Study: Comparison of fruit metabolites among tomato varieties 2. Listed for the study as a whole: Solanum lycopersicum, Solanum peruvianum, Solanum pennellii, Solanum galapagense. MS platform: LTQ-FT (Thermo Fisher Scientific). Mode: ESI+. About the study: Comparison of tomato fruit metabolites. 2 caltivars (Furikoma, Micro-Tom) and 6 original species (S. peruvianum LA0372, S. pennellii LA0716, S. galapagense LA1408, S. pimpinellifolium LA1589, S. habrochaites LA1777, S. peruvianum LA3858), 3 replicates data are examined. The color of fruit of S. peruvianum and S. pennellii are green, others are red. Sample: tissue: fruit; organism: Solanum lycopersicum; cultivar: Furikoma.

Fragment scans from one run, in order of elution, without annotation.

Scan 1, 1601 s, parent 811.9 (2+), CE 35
308.3 (29)
665.7 (31)
666.4 (64)
667.0 (124)
680.2 (265)
681.0 (548)
723.4 (203)
728.3 (60)
729.0 (28)
736.9 (779)
737.5 (999)
738.4 (66)
789.0 (318)
794.2 (118)
802.5 (31)
995.4 (25)
996.4 (47)
1065.4 (45)
1066.5 (66)
1067.5 (50)
1164.5 (70)
1165.5 (129)
1166.5 (205)
1167.5 (41)
1221.5 (33)
1222.6 (49)
1223.6 (68)
1224.7 (28)

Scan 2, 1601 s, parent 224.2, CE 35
109.3 (32)
112.2 (25)
124.4 (31)
146.5 (31)
148.1 (45)
152.9 (46)
159.1 (41)
161.2 (125)
165.1 (28)
166.2 (22)
167.2 (22)
178.2 (122)
179.1 (21)
182.1 (86)
183.0 (350)
187.3 (63)
189.0 (98)
190.0 (38)
193.2 (104)
196.1 (173)
197.0 (190)
199.1 (60)
206.3 (158)
207.1 (999)
208.0 (547)
210.0 (23)

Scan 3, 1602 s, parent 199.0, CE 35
67.1 (115)
69.1 (416)
72.1 (203)
79.1 (256)
81.1 (604)
83.0 (999)
84.1 (218)
86.1 (203)
93.0 (514)
95.1 (596)
96.1 (130)
97.1 (926)
98.1 (188)
100.2 (373)
107.0 (715)
108.1 (145)
109.1 (184)
111.2 (395)
114.1 (404)
121.1 (615)
125.2 (190)
128.2 (324)
135.2 (145)
139.2 (130)
158.0 (253)
163.2 (119)
180.3 (140)
181.2 (146)

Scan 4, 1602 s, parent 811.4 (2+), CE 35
666.2 (96)
667.0 (45)
680.3 (485)
681.4 (38)
722.8 (82)
723.5 (38)
727.8 (36)
736.9 (999)
737.9 (58)
788.3 (135)
789.1 (56)
793.2 (32)
793.8 (54)
802.2 (53)
995.5 (37)
1065.5 (42)
1066.5 (51)
1164.5 (69)
1165.5 (168)
1166.6 (55)
1222.6 (57)
1223.4 (21)

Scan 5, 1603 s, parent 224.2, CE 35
124.2 (25)
158.8 (54)
160.0 (44)
160.9 (73)
164.8 (37)
176.1 (42)
178.3 (105)
183.0 (281)
188.1 (38)
193.3 (43)
194.9 (41)
196.1 (29)
197.1 (98)
199.0 (29)
206.6 (362)
207.3 (999)
208.2 (493)
210.1 (88)

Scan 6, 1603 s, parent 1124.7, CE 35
864.4 (25)
995.6 (60)
1038.6 (38)
1062.6 (25)
1065.7 (118)
1066.6 (999)
1067.7 (38)
1096.6 (32)
1106.0 (28)
1106.7 (268)

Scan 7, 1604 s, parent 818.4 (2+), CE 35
472.2 (81)
571.3 (33)
642.4 (40)
666.0 (119)
680.0 (477)
687.9 (87)
722.3 (107)
723.0 (28)
727.5 (34)
736.3 (340)
736.9 (253)
744.0 (109)
744.9 (83)
777.7 (289)
778.5 (143)
786.6 (999)
801.2 (201)
994.4 (93)
995.4 (32)
1065.4 (102)
1066.4 (51)
1136.6 (42)
1164.5 (313)
1165.6 (160)
1221.5 (134)
1222.6 (72)
1358.6 (70)
1359.7 (34)

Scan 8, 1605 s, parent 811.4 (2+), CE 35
308.2 (36)
666.2 (118)
666.9 (37)
671.6 (22)
680.3 (458)
681.0 (151)
723.0 (177)
727.9 (45)
736.8 (999)
737.5 (272)
788.4 (234)
793.6 (86)
794.4 (25)
802.1 (38)
994.4 (28)
995.3 (28)
1065.6 (36)
1066.5 (65)
1067.5 (25)
1164.5 (65)
1165.5 (163)
1166.5 (67)
1221.6 (29)
1222.6 (88)
1223.6 (29)

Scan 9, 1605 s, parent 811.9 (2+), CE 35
308.3 (38)
666.3 (100)
667.0 (125)
680.3 (367)
681.1 (389)
722.8 (78)
723.5 (122)
728.6 (72)
736.7 (364)
737.3 (999)
737.9 (355)
789.0 (286)
790.0 (30)
794.1 (103)
802.5 (36)
995.4 (45)
996.4 (30)
1065.4 (28)
1066.6 (74)
1067.5 (70)
1164.6 (70)
1165.5 (132)
1166.5 (164)
1167.7 (31)
1221.5 (31)
1222.6 (49)
1223.6 (74)
1360.7 (33)

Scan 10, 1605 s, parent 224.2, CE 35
98.1 (38)
121.1 (62)
124.2 (41)
153.1 (112)
154.0 (92)
159.1 (135)
159.9 (66)
161.1 (72)
165.0 (47)
168.1 (83)
178.0 (139)
182.2 (42)
183.1 (978)
187.0 (74)
188.0 (44)
189.0 (153)
189.9 (40)
193.2 (34)
195.3 (68)
196.1 (204)
197.0 (284)
199.0 (294)
200.7 (54)
206.1 (31)
207.2 (999)
208.1 (985)
210.1 (180)
212.3 (73)

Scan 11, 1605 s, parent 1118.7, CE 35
844.0 (999)

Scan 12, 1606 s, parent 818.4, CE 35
308.3 (38)
442.0 (27)
455.2 (49)
472.3 (58)
553.3 (39)
571.3 (54)
642.2 (46)
666.1 (197)
671.6 (40)
673.8 (33)
679.9 (391)
680.5 (164)
687.6 (86)
722.7 (83)
727.5 (39)
728.1 (27)
736.2 (508)
736.9 (237)
744.5 (193)
777.9 (496)
778.6 (141)
780.2 (32)
786.6 (999)
787.9 (45)
800.7 (113)
801.6 (115)
808.5 (62)
809.7 (26)

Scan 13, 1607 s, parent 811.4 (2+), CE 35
439.1 (25)
456.3 (23)
666.2 (159)
667.0 (57)
680.2 (515)
681.0 (129)
682.0 (22)
723.0 (150)
728.1 (67)
736.8 (999)
737.5 (336)
752.8 (21)
788.5 (188)
793.7 (113)
802.1 (39)
994.4 (28)
995.4 (45)
1065.5 (46)
1066.5 (82)
1067.4 (20)
1164.5 (94)
1165.6 (172)
1166.5 (62)
1221.6 (30)
1222.5 (84)
1223.6 (22)

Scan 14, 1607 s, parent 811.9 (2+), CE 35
439.2 (34)
666.1 (112)
667.0 (210)
680.6 (862)
681.4 (143)
723.2 (162)
724.0 (65)
728.5 (125)
736.9 (695)
737.6 (999)
738.5 (40)
780.3 (27)
781.3 (28)
788.9 (287)
793.9 (95)
794.6 (135)
802.6 (66)
995.5 (40)
1065.4 (29)
1066.4 (75)
1067.4 (79)
1164.5 (54)
1165.6 (149)
1166.5 (172)
1167.7 (44)
1222.5 (79)
1223.5 (105)
1360.7 (27)

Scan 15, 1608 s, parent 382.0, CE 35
313.9 (999)

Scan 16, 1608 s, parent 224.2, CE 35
95.2 (81)
152.0 (39)
153.3 (39)
154.3 (28)
159.1 (45)
161.2 (173)
165.0 (21)
168.1 (53)
178.1 (89)
179.9 (30)
182.1 (22)
182.9 (356)
188.0 (65)
189.1 (95)
196.2 (113)
197.1 (208)
199.1 (78)
203.8 (87)
205.9 (47)
207.1 (999)
208.1 (620)

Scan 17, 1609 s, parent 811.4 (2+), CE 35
308.2 (28)
421.2 (21)
666.2 (111)
666.9 (55)
680.2 (501)
681.0 (188)
714.2 (22)
723.0 (158)
727.8 (54)
728.7 (36)
736.8 (999)
737.5 (325)
788.5 (246)
793.4 (48)
794.1 (75)
802.1 (55)
994.6 (32)
995.5 (42)
1065.4 (70)
1066.5 (102)
1067.6 (23)
1164.6 (118)
1165.6 (167)
1166.5 (70)
1221.4 (22)
1222.5 (95)
1223.5 (38)
1359.7 (24)

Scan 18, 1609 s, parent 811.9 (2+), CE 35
308.1 (22)
665.9 (71)
666.9 (113)
680.6 (451)
681.4 (108)
722.8 (66)
723.5 (140)
728.5 (70)
737.1 (999)
738.0 (179)
764.9 (24)
789.0 (203)
793.9 (101)
794.7 (48)
802.4 (25)
996.5 (21)
1065.4 (36)
1066.5 (46)
1067.4 (48)
1164.5 (42)
1165.5 (92)
1166.5 (143)
1167.6 (36)
1222.5 (27)
1223.5 (73)

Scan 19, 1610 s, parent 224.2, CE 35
110.0 (21)
154.0 (46)
159.0 (23)
161.1 (34)
178.2 (24)
179.2 (39)
182.9 (112)
187.2 (23)
188.1 (25)
189.1 (50)
196.1 (31)
197.0 (104)
199.0 (35)
207.0 (999)
208.1 (449)
210.1 (23)

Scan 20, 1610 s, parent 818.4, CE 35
308.2 (40)
408.2 (23)
415.3 (31)
472.1 (99)
571.2 (58)
625.4 (25)
642.4 (38)
666.0 (160)
671.6 (28)
674.0 (52)
680.0 (413)
687.9 (64)
722.3 (46)
723.0 (78)
727.9 (71)
730.5 (26)
736.5 (744)
743.8 (27)
744.6 (117)
777.8 (334)
778.4 (147)
780.4 (33)
786.6 (999)
793.2 (35)
800.8 (67)
801.4 (111)
808.4 (66)
809.5 (32)

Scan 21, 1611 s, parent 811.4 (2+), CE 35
456.2 (26)
666.1 (123)
666.9 (55)
680.2 (524)
680.9 (164)
722.8 (129)
723.6 (56)
728.0 (44)
728.7 (26)
736.8 (999)
737.5 (319)
788.3 (180)
789.2 (64)
793.6 (89)
794.4 (37)
802.1 (31)
995.4 (37)
1065.4 (36)
1066.5 (78)
1067.5 (31)
1164.7 (91)
1165.6 (151)
1166.6 (51)
1222.5 (87)
1223.6 (35)

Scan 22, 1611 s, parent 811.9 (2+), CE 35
666.2 (80)
667.0 (157)
680.2 (273)
680.9 (523)
722.8 (56)
723.5 (167)
728.2 (45)
729.0 (45)
736.7 (481)
737.3 (999)
738.0 (277)
789.0 (309)
794.2 (120)
795.0 (45)
802.3 (49)
802.9 (24)
994.7 (28)
995.5 (34)
1066.5 (53)
1067.5 (74)
1164.4 (46)
1165.6 (153)
1166.6 (180)
1167.6 (44)
1221.4 (26)
1222.5 (66)
1223.5 (90)
1224.4 (24)

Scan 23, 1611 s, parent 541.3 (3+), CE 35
491.3 (122)
497.7 (36)
509.7 (84)
525.4 (50)
526.0 (25)
582.8 (28)
679.8 (21)
736.5 (999)
737.4 (24)

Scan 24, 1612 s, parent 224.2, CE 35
153.1 (23)
158.9 (77)
160.1 (53)
161.0 (28)
178.1 (69)
183.1 (296)
187.1 (56)
188.0 (30)
189.1 (60)
190.1 (23)
193.2 (43)
196.0 (51)
197.0 (211)
206.5 (154)
207.2 (999)
208.1 (455)
210.0 (76)
214.6 (35)

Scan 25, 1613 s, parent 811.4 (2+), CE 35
666.2 (65)
667.0 (33)
680.2 (358)
681.0 (145)
722.8 (106)
723.5 (37)
728.1 (30)
737.0 (999)
737.9 (57)
788.5 (208)
793.6 (83)
801.8 (26)
995.5 (29)
1065.4 (28)
1066.5 (58)
1164.5 (81)
1165.5 (144)
1166.5 (43)
1221.6 (34)
1222.6 (79)

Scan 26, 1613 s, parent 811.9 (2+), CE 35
308.2 (33)
666.2 (56)
666.9 (143)
680.2 (293)
680.9 (577)
682.0 (27)
722.6 (52)
723.5 (152)
728.2 (72)
729.1 (40)
736.8 (510)
737.5 (999)
789.0 (348)
794.1 (103)
794.8 (28)
802.6 (74)
994.3 (28)
995.4 (38)
1065.4 (32)
1066.5 (66)
1067.6 (63)
1164.5 (79)
1165.6 (119)
1166.5 (175)
1167.4 (42)
1221.8 (29)
1222.6 (38)
1223.5 (76)

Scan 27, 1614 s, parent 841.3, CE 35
337.2 (21)
401.2 (36)
472.3 (21)
626.2 (281)
629.3 (27)
647.3 (87)
652.3 (368)
670.0 (64)
684.2 (568)
749.3 (22)
765.1 (51)
773.2 (42)
781.2 (20)
791.2 (115)
805.1 (54)
809.2 (999)
823.1 (46)

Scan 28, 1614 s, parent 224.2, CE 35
140.4 (27)
150.8 (41)
152.2 (36)
154.2 (120)
159.2 (115)
160.0 (80)
161.1 (197)
162.0 (42)
168.3 (59)
178.0 (87)
182.3 (46)
183.2 (427)
187.0 (52)
188.0 (73)
189.0 (322)
190.1 (31)
193.2 (189)
194.8 (22)
196.2 (240)
197.1 (209)
199.2 (52)
200.7 (273)
206.1 (68)
207.2 (999)
208.2 (473)
209.2 (47)

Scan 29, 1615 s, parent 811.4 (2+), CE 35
308.3 (24)
665.8 (40)
666.5 (134)
679.8 (82)
680.5 (474)
681.5 (22)
723.0 (132)
728.1 (61)
736.8 (999)
737.6 (322)
788.5 (268)
789.4 (29)
793.2 (20)
793.8 (92)
794.5 (33)
995.4 (28)
1065.4 (44)
1066.4 (72)
1067.5 (30)
1164.6 (90)
1165.6 (173)
1166.5 (54)
1221.5 (38)
1222.5 (88)
1223.5 (26)
1359.6 (25)

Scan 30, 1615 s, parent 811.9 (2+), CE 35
308.2 (28)
666.3 (61)
667.0 (84)
680.1 (224)
680.8 (283)
681.5 (77)
722.5 (26)
723.2 (118)
723.9 (37)
728.3 (54)
737.1 (999)
737.9 (213)
738.6 (21)
789.0 (229)
794.1 (106)
802.7 (41)
995.4 (25)
996.5 (21)
1066.6 (58)
1067.5 (43)
1164.5 (49)
1165.6 (107)
1166.6 (113)
1167.6 (27)
1222.4 (50)
1223.6 (57)
1360.6 (27)

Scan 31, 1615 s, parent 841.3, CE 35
401.2 (40)
464.1 (20)
490.2 (25)
626.2 (354)
629.2 (45)
647.3 (59)
652.1 (416)
670.1 (69)
684.1 (620)
749.4 (20)
765.2 (47)
773.1 (53)
791.2 (126)
805.2 (69)
808.7 (100)
809.3 (999)
823.1 (54)

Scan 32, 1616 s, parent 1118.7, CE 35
1100.5 (999)

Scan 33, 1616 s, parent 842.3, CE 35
626.2 (62)
627.2 (287)
630.1 (59)
647.2 (23)
648.1 (75)
652.4 (116)
653.2 (302)
671.1 (72)
684.2 (107)
685.1 (449)
750.5 (21)
766.1 (32)
774.0 (43)
792.2 (131)
806.1 (51)
810.1 (999)
823.8 (43)

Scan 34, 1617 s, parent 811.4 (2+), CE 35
308.3 (36)
439.3 (23)
666.2 (127)
667.1 (28)
680.3 (528)
681.0 (137)
722.8 (107)
723.6 (56)
728.2 (75)
736.8 (999)
737.5 (298)
788.4 (195)
789.0 (51)
793.6 (140)
802.4 (35)
995.5 (34)
1065.4 (52)
1066.4 (76)
1067.4 (24)
1164.5 (70)
1165.5 (190)
1166.5 (58)
1221.5 (40)
1222.5 (82)
1223.6 (35)

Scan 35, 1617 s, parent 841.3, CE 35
337.2 (30)
401.1 (27)
626.2 (287)
629.1 (54)
647.2 (57)
652.1 (346)
670.0 (50)
684.1 (486)
765.3 (55)
773.1 (37)
781.1 (23)
791.1 (145)
805.1 (54)
809.2 (999)
823.2 (36)

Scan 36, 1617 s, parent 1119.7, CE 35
671.5 (322)
1044.7 (999)
1083.1 (748)

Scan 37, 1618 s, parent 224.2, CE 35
95.2 (28)
97.3 (24)
118.1 (20)
154.1 (67)
159.1 (70)
161.1 (71)
178.2 (39)
179.1 (40)
180.2 (21)
182.0 (66)
183.0 (240)
187.0 (58)
187.9 (32)
189.2 (50)
190.1 (48)
194.2 (33)
195.9 (73)
197.0 (284)
197.9 (39)
199.0 (39)
207.1 (999)
208.1 (761)
209.2 (43)
210.4 (35)

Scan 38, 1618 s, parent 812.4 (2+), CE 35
308.2 (23)
665.8 (29)
667.1 (139)
668.0 (32)
680.2 (140)
681.2 (548)
682.0 (97)
723.2 (58)
724.0 (125)
729.1 (58)
737.1 (514)
737.9 (999)
738.9 (38)
789.3 (245)
790.0 (75)
794.7 (94)
803.0 (42)
995.6 (39)
1066.5 (43)
1067.4 (50)
1068.5 (49)
1164.8 (43)
1165.6 (97)
1166.5 (109)
1167.5 (132)
1222.6 (39)
1223.6 (65)
1224.5 (52)

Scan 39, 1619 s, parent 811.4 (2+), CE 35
308.2 (36)
439.2 (22)
666.2 (155)
667.0 (40)
672.1 (27)
680.2 (558)
681.0 (174)
722.8 (173)
723.4 (56)
727.7 (46)
728.5 (52)
736.8 (999)
737.5 (339)
788.5 (292)
793.6 (106)
994.4 (24)
995.4 (34)
1065.5 (26)
1066.5 (66)
1067.6 (21)
1164.5 (88)
1165.5 (234)
1166.5 (50)
1221.5 (53)
1222.5 (107)
1223.5 (32)
1359.5 (21)

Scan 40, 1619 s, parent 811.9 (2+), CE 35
308.3 (21)
666.2 (55)
666.9 (93)
680.2 (148)
680.9 (390)
682.1 (21)
722.7 (30)
723.5 (106)
727.7 (20)
728.6 (47)
737.2 (999)
737.9 (203)
789.0 (214)
794.1 (104)
795.0 (22)
995.4 (27)
1066.4 (47)
1067.5 (57)
1164.6 (50)
1165.5 (95)
1166.5 (112)
1167.5 (20)
1222.7 (36)
1223.5 (55)

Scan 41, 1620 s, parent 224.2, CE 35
139.2 (28)
161.0 (25)
178.0 (25)
183.0 (235)
188.1 (47)
189.2 (25)
193.2 (33)
197.0 (64)
201.0 (28)
206.1 (80)
207.1 (999)
208.2 (404)
210.0 (38)

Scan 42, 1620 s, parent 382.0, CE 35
313.9 (999)

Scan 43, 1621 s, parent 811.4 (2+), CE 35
308.2 (20)
456.1 (25)
665.7 (40)
666.4 (94)
667.1 (25)
680.2 (382)
680.9 (141)
722.8 (111)
723.8 (31)
728.0 (60)
736.8 (999)
737.6 (174)
788.5 (229)
789.3 (29)
793.6 (88)
794.3 (40)
801.9 (32)
994.4 (30)
995.5 (37)
1065.5 (29)
1066.6 (81)
1164.5 (80)
1165.5 (184)
1166.7 (48)
1221.3 (23)
1222.5 (73)
1223.5 (21)

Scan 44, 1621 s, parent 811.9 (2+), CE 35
308.2 (30)
666.3 (92)
667.2 (108)
680.2 (284)
681.0 (502)
682.1 (23)
723.2 (155)
727.9 (34)
728.7 (45)
736.8 (579)
737.5 (999)
738.5 (46)
788.9 (269)
789.7 (62)
793.7 (58)
794.4 (114)
802.6 (44)
1065.4 (29)
1066.4 (46)
1067.5 (83)
1164.5 (55)
1165.6 (117)
1166.6 (201)
1167.6 (28)
1221.7 (32)
1222.6 (60)
1223.5 (77)
1224.5 (23)

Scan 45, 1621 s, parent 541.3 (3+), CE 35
491.4 (140)
497.9 (38)
509.7 (94)
525.7 (56)
582.9 (26)
680.0 (44)
736.5 (999)

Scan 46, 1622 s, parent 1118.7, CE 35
359.1 (138)
691.0 (104)
794.1 (175)
988.4 (999)
1005.7 (235)
1091.6 (505)
1100.2 (664)
1101.0 (441)

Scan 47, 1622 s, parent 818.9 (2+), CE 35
472.2 (71)
665.9 (124)
666.6 (52)
679.8 (249)
680.5 (302)
688.0 (97)
722.7 (152)
736.3 (466)
736.9 (286)
737.5 (77)
744.3 (121)
745.0 (107)
778.1 (512)
779.1 (79)
786.6 (999)
787.5 (251)
795.9 (63)
801.0 (219)
808.4 (57)
810.0 (71)
994.3 (129)
995.3 (58)
1065.5 (180)
1066.5 (86)
1164.5 (405)
1165.5 (204)
1221.5 (142)
1358.6 (54)

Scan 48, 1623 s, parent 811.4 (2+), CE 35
308.1 (23)
666.1 (133)
667.0 (32)
671.5 (22)
680.4 (569)
681.4 (31)
722.8 (97)
723.5 (46)
727.7 (35)
728.4 (32)
736.5 (212)
737.1 (999)
738.0 (46)
788.3 (175)
788.9 (78)
793.6 (95)
802.0 (35)
994.6 (31)
995.5 (35)
1065.5 (34)
1066.6 (70)
1164.5 (77)
1165.5 (189)
1166.5 (54)
1221.6 (34)
1222.6 (80)
1223.6 (31)

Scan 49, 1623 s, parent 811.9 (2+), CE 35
665.7 (30)
666.6 (152)
667.5 (34)
672.0 (31)
680.6 (697)
681.6 (140)
723.3 (209)
728.5 (96)
729.4 (35)
736.7 (409)
737.3 (999)
737.9 (290)
788.9 (264)
789.5 (69)
794.1 (130)
795.0 (39)
802.6 (57)
995.4 (51)
996.4 (35)
1065.5 (41)
1066.6 (67)
1067.5 (52)
1164.5 (51)
1165.5 (117)
1166.5 (171)
1167.5 (30)
1222.5 (49)
1223.5 (82)

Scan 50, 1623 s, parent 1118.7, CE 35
373.5 (135)
600.7 (147)
630.2 (340)
661.4 (98)
776.9 (386)
958.0 (413)
1012.2 (999)
1100.5 (581)

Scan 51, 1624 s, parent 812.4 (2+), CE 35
539.4 (24)
666.7 (69)
667.4 (77)
680.5 (280)
681.4 (383)
682.4 (36)
722.8 (43)
723.5 (24)
724.1 (103)
728.2 (25)
728.8 (24)
737.0 (531)
737.9 (999)
738.9 (30)
789.4 (285)
794.7 (182)
803.3 (54)
996.5 (27)
1066.5 (38)
1067.5 (53)
1068.5 (32)
1165.5 (97)
1166.5 (114)
1167.5 (109)
1168.6 (30)
1222.6 (38)
1223.5 (39)
1224.6 (54)
